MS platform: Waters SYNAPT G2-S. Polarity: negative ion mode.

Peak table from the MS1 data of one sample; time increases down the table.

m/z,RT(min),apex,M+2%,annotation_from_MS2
336.072,2.13,5.5e3,-,
285.061,2.13,4.4e3,-,
291.053,2.13,3.6e3,-,
108.022,2.13,3.3e3,-,
225.076,2.13,3.0e3,-,
179.034,2.13,2.9e3,-,
119.051,2.13,2.2e3,-,
172.992,2.19,5.5e6,-,C6H6O4S [M-H]-
261.007,2.19,2.9e5,-,
273.007,2.19,1.2e5,-,
193.050,2.19,3.0e4,-,
134.037,2.19,4.4e3,-,
304.085,2.19,2.3e3,-,
245.012,2.27,4.7e4,-,
369.081,2.27,4.5e4,-,
160.040,2.27,9.3e3,-,
252.087,2.27,7.4e3,-,
399.127,2.27,3.5e3,-,
385.112,2.27,2.9e3,-,
165.055,2.27,2.3e3,-,
212.003,2.33,6.6e6,-,C8H6NO4S-
275.022,2.33,4.0e5,-,
132.045,2.33,7.8e4,-,
203.002,2.33,2.3e4,-,
371.097,2.33,2.2e4,-,
195.066,2.33,9.5e3,-,
242.997,2.33,7.1e3,-,
135.045,2.33,3.9e3,-,
263.103,2.41,2.8e6,-,Phenylacetylglutamine; C13H16N2O4 [M-H]-
178.051,2.41,1.8e6,-,C9H8NO3-
145.062,2.41,7.5e5,-,C5H9N2O3-
327.071,2.41,5.5e4,-,
175.025,2.41,2.9e4,-,
383.043,2.41,2.4e4,-,
113.024,2.41,2.4e4,-,
326.087,2.41,2.2e4,-,
128.035,2.41,1.6e4,-,
162.056,2.41,1.5e4,-,
399.164,2.41,1.4e4,-,
322.092,2.41,1.0e4,-,
401.143,2.41,6.3e3,-,
306.101,2.41,5.2e3,-,
443.190,2.41,4.7e3,-,
217.107,2.41,3.8e3,-,
413.108,2.41,2.7e3,-,
393.079,2.41,2.6e3,-,
381.140,2.41,2.2e3,-,
230.996,2.47,4.9e5,-,
287.022,2.47,2.3e5,-,
241.119,2.47,1.2e5,-,
151.040,2.47,1.1e5,-,
373.112,2.47,4.6e4,-,
232.992,2.47,1.6e4,-,
289.038,2.47,1.2e4,-,
357.118,2.47,9.3e3,-,
395.094,2.47,7.8e3,-,
403.159,2.47,6.4e3,-,
335.133,2.47,6.3e3,-,
445.206,2.47,4.3e3,-,
447.221,2.47,4.2e3,-,
197.081,2.47,4.0e3,-,
230.012,2.53,4.6e5,-,C8H8NO5S-
401.180,2.53,2.0e4,-,
371.133,2.53,1.1e4,-,
226.017,2.53,7.7e3,-,
419.190,2.53,5.4e3,-,
259.118,2.53,3.3e3,-,
121.029,2.53,2.8e3,-,
242.012,2.61,9.9e4,-,C9H8NO5S-
193.035,2.61,4.8e4,-,
368.080,2.61,3.9e4,-,
215.092,2.61,1.1e4,-,
370.058,2.61,8.2e3,-,
259.027,2.61,7.7e3,-,
299.076,2.61,6.2e3,-,
429.211,2.61,4.6e3,-,
131.036,2.61,4.2e3,-,
335.152,2.61,2.8e3,-,
172.098,2.67,2.7e4,-,
343.138,2.67,2.0e4,-,
359.132,2.67,2.0e4,-,
403.196,2.67,1.4e4,-,
341.123,2.67,9.6e3,-,
347.134,2.67,9.2e3,-,
193.048,2.67,8.0e3,-,
246.992,2.67,6.4e3,-,
199.097,2.67,6.2e3,-,
167.035,2.67,3.0e3,-,
465.195,2.67,2.3e3,-,
230.996,2.75,1.4e5,-,
203.001,2.75,9.7e4,-,
151.040,2.75,5.3e4,-,
123.045,2.75,1.3e4,-,
345.154,2.75,9.3e3,-,
333.119,2.75,3.4e3,-,
153.019,2.75,3.2e3,-,
308.116,2.75,2.3e3,-,
187.007,2.81,6.5e6,6,C7H7O4S-
107.050,2.81,6.2e5,-,
397.001,2.81,3.9e5,8,
412.975,2.81,9.4e3,-,
615.208,2.89,2.5e4,-,
113.024,2.89,2.3e4,-,
350.086,2.89,1.3e4,-,
182.081,2.89,5.0e3,-,
637.189,2.89,3.2e3,-,
273.006,2.95,6.0e3,-,
373.112,3.01,2.4e4,-,
359.133,3.01,1.3e4,-,
557.057,3.01,5.1e3,-,
195.065,3.01,3.2e3,-,
384.074,3.01,2.9e3,-,
389.179,3.01,1.9e3,-,
375.128,3.09,6.9e4,-,
255.134,3.09,4.3e4,-,C12H19N2O4-
368.080,3.09,4.2e4,-,
397.110,3.09,1.6e4,-,
403.196,3.09,1.5e4,-,
145.062,3.09,1.4e4,-,
447.221,3.09,1.3e4,-,
429.211,3.09,9.3e3,-,
401.180,3.09,8.4e3,-,
199.097,3.09,5.1e3,-,
402.145,3.09,3.1e3,-,
221.079,3.09,3.0e3,-,
233.013,3.09,2.7e3,-,
331.121,3.09,2.5e3,-,
185.082,3.14,1.3e5,-,C9H13O4-
427.195,3.14,2.9e4,-,
431.226,3.14,1.5e4,-,
403.159,3.14,6.4e3,-,
165.056,3.14,5.4e3,-,
263.103,3.14,5.2e3,-,
343.139,3.14,5.1e3,-,
171.102,3.14,2.5e3,-,
329.124,3.14,2.3e3,-,
409.114,3.14,2.2e3,-,
147.045,3.14,1.9e3,-,
372.111,3.22,3.4e4,-,
212.002,3.22,1.1e4,-,C8H6NO4S-
478.170,3.22,9.0e3,-,
399.164,3.22,6.9e3,-,
239.090,3.22,6.7e3,-,
349.150,3.22,4.0e3,-,
178.051,3.22,3.3e3,-,
445.169,3.22,3.3e3,-,
397.148,3.22,3.1e3,-,
162.023,3.22,2.0e3,-,
361.149,3.28,1.9e4,-,
264.088,3.28,1.1e4,-,
267.134,3.28,9.1e3,-,
229.017,3.28,9.0e3,-,
341.123,3.28,5.0e3,-,
243.123,3.28,3.9e3,-,
429.136,3.28,3.6e3,-,
399.147,3.28,3.2e3,-,
333.136,3.28,3.1e3,-,
557.258,3.28,2.7e3,-,
497.211,3.28,2.1e3,-,
297.044,3.28,1.9e3,-,
389.142,3.28,1.9e3,-,
363.165,3.36,8.8e4,-,C16H27O9-
439.160,3.36,2.9e4,-,
431.153,3.36,8.3e3,-,C17H28NaO11-
441.173,3.36,5.0e3,-,
285.133,3.36,3.0e3,-,
259.028,3.36,2.8e3,-,
459.149,3.42,1.2e4,-,
393.064,3.42,6.4e3,-,
193.051,3.42,5.8e3,-,
369.081,3.42,4.2e3,-,
481.131,3.42,3.4e3,-,
185.118,3.42,2.1e3,-,
449.202,3.48,1.2e4,-,
370.096,3.48,7.0e3,-,
453.176,3.48,5.5e3,-,
253.107,3.48,5.0e3,-,
383.133,3.48,3.7e3,-,
471.184,3.48,3.0e3,-,
447.186,3.48,2.4e3,-,
384.075,3.48,2.3e3,-,
248.096,3.56,6.5e4,-,
197.082,3.56,5.1e4,-,C10H13O4-
219.064,3.56,2.7e4,-,
153.092,3.56,1.4e4,-,
425.181,3.56,7.3e3,-,
385.186,3.56,6.6e3,-,
141.092,3.56,5.4e3,-,
411.201,3.56,3.2e3,-,
287.051,3.56,2.3e3,-,
269.150,3.62,2.3e4,-,C13H21N2O4-
387.201,3.62,1.9e4,-,
394.095,3.62,6.1e3,-,
245.139,3.62,4.9e3,-,
347.170,3.62,4.1e3,-,
523.201,3.62,2.7e3,-,
455.189,3.62,2.4e3,-,
443.191,3.62,2.2e3,-,
396.110,3.62,2.1e3,-,
257.150,3.70,1.3e5,-,
